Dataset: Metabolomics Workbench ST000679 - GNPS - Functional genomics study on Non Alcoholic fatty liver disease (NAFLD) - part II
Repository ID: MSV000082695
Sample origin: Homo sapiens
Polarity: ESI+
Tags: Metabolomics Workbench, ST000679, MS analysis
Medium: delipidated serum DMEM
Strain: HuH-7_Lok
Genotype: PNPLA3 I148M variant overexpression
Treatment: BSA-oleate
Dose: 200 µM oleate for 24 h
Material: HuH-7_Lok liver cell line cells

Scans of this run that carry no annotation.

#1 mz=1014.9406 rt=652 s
{"masses": [102.1284,603.5302,1014.9407],
 "heights": [16,1,100]}

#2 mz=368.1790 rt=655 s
{"masses": [88.1124,89.1155,90.1215,102.0950,102.1289,113.0569,137.1378,161.1286,189.1584,215.1756,219.2120,243.2186,267.1408,323.3090,368.1797],
 "heights": [100,52,4,1,2,3,3,4,4,8,6,4,12,8,22]}

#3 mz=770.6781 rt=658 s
{"masses": [135.1183,147.1147,161.1289,189.1555,217.1945,233.2324,243.2054,243.2208,287.2664,287.2810,340.2909,341.3068,368.1856,369.3511,628.5140,629.5447,753.6479,753.6901,770.6816],
 "heights": [2,2,1,1,1,1,1,1,1,1,1,2,2,100,1,41,4,2,64]}

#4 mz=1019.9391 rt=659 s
{"masses": [102.1286,104.0716,369.3512,736.6559,937.8165,961.8010,1016.6381,1019.9286],
 "heights": [2,2,12,1,82,1,1,100]}

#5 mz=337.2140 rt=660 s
{"masses": [59.0632,59.0865,161.0946,236.1305,252.1816,254.1532,254.1860,277.1398,295.1650,295.2207,319.2697,337.2108],
 "heights": [100,2,2,3,6,23,4,5,3,3,2,77]}

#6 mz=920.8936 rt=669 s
{"masses": [535.4765,537.4889,549.4835,551.5026,563.5049,565.5186,577.5188,579.5367,591.5339,593.5523,605.5446,607.5629,619.5638,621.5811,633.5868,635.5941,647.5970,649.6171,661.6159,675.6243,903.8373],
 "heights": [2,2,24,7,6,4,56,4,12,10,21,6,29,100,11,5,66,10,4,20,3]}

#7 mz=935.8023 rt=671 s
{"masses": [524.4755,551.5036,552.5065,577.5195,578.5223,579.5329,580.5376,605.5510,606.5540,607.5637,608.5690,633.5801,634.5861,635.5931,636.6013,653.5476,661.6125,662.6174,689.6442,690.6494,918.8593,932.8857],
 "heights": [2,26,37,4,8,18,25,8,16,11,18,24,48,9,16,2,45,100,2,4,4,2]}

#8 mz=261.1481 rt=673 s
{"masses": [98.9764,99.9789,124.0246,140.0090,159.0293,191.0891,244.1233],
 "heights": [100,47,18,37,78,22,37]}

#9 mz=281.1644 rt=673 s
{"masses": [57.0733,65.0405,93.0342,121.0275,122.0320,123.0317,149.0228,150.0264,151.0282,205.0862,206.0892,207.0918,239.1488,263.2452,281.1663],
 "heights": [1,1,1,4,5,2,60,86,100,4,9,15,2,1,24]}

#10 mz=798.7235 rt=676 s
{"masses": [147.1142,149.0206,149.1330,161.1319,167.0349,175.1469,203.1783,219.2077,257.2176,271.2419,273.2590,279.1656,287.2838,367.3285,369.3499,391.2810,524.4547,524.4935,525.4863,657.5780,781.6791,781.7001,798.7145],
 "heights": [2,3,2,4,2,2,2,3,1,1,3,2,1,4,100,26,1,1,1,4,4,2,72]}

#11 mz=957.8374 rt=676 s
{"masses": [339.2943,576.5176,577.5025,577.5406,578.5288,578.5562,602.5784,603.5197,603.5474,604.5446,606.5296,629.5593,629.5759,630.5560,631.5585,632.5614,632.5870,633.5655,634.5820,655.5703,657.5634,657.5865,658.5870,658.6285,659.5974,660.6104,683.5971,684.6289,939.8163,939.8427,939.8789,939.9081,940.7982,940.8515,957.8486],
 "heights": [1,1,1,1,1,1,1,2,2,7,1,2,1,3,3,3,1,1,1,1,3,4,14,1,1,2,1,1,2,4,1,1,2,2,100]}

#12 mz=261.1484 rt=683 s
{"masses": [98.9749,99.9786,140.0041,141.0018,142.0323,149.0200,159.0325,160.0037,160.0287,201.0590,226.1836,242.9629,244.1275],
 "heights": [100,98,85,29,29,10,56,41,41,46,12,38,38]}

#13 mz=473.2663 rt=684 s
{"masses": [59.0648,88.1123,357.1516,413.2671,413.2986,456.4162,473.2680],
 "heights": [20,9,2,32,2,4,100]}

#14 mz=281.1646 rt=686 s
{"masses": [65.0385,93.0330,121.0286,122.0320,123.0347,149.0223,150.0257,150.0576,151.0281,160.9834,197.1149,205.0874,206.0893,207.0906,239.1482,264.1365,281.1656],
 "heights": [2,1,5,4,2,58,86,1,100,1,1,4,8,17,2,1,26]}

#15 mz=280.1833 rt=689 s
{"masses": [93.0343,121.0283,122.0314,149.0233,150.0265,205.0861,206.0893],
 "heights": [1,5,4,100,99,6,17]}

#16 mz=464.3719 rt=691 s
{"masses": [74.0973,149.0215,280.1638,357.1573,377.2244,386.9875,405.2272,429.2359,447.1216,447.3917],
 "heights": [100,8,8,6,7,2,5,2,14,29]}

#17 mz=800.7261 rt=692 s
{"masses": [135.1145,184.0722,235.2378,243.2056,287.2729,369.3510,659.5745,800.7262],
 "heights": [3,1,1,1,2,100,3,80]}

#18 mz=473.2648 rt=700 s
{"masses": [59.0622,88.1146,102.1270,195.0938,353.1618,413.2641,414.2801,473.2651],
 "heights": [11,5,1,1,1,24,7,100]}

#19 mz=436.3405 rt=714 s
{"masses": [57.0782,71.0850,84.0806,88.1138,102.1254,113.0664,113.1287,113.1375,149.0233,167.0317,217.0525,261.0457,261.1489,271.9770,279.1582,293.1676,309.2229,316.0508,353.2149,354.2754,357.9457,358.9545,376.1194,377.1290,391.2874,395.0929,395.1151,395.2566,401.2264,419.2295,419.2512,419.2888,419.3228,419.3485,436.3430],
 "heights": [1,2,1,5,1,1,1,1,42,10,8,11,6,1,8,1,1,1,2,1,1,1,1,30,48,3,1,1,1,1,1,3,5,1,100]}

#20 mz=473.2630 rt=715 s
{"masses": [59.0628,88.1143,105.0308,195.0759,211.0009,239.0019,301.1357,302.1566,306.9847,308.8892,352.9059,357.1451,368.9250,369.0782,371.1731,378.9126,390.2064,412.8772,412.9317,413.0255,413.1368,413.2106,413.2666,414.2779,415.2509,415.2722,415.3056,437.2883,438.9442,454.9643,455.2443,473.2683],
 "heights": [12,4,1,1,1,1,4,1,2,1,1,2,1,1,1,3,2,4,1,2,1,1,27,1,1,3,1,1,1,1,1,100]}

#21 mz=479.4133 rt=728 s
{"masses": [88.1125,89.1159],
 "heights": [100,22]}

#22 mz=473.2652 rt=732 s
{"masses": [59.0629,88.1132,102.1272,128.9569,195.0048,195.0712,211.0008,226.9921,301.1424,302.9926,308.9852,325.0022,352.8131,353.0757,357.1454,368.9507,368.9784,378.9198,385.1763,390.2239,391.0039,410.9550,412.8714,412.9468,412.9764,413.0316,413.2672,414.1199,414.2711,415.2552,415.2802,428.9934,438.9334,456.3311,456.4108,473.2647],
 "heights": [12,4,1,1,1,1,1,1,4,1,1,1,1,1,3,1,2,2,1,1,1,1,1,1,2,1,31,1,6,1,3,1,1,1,1,100]}
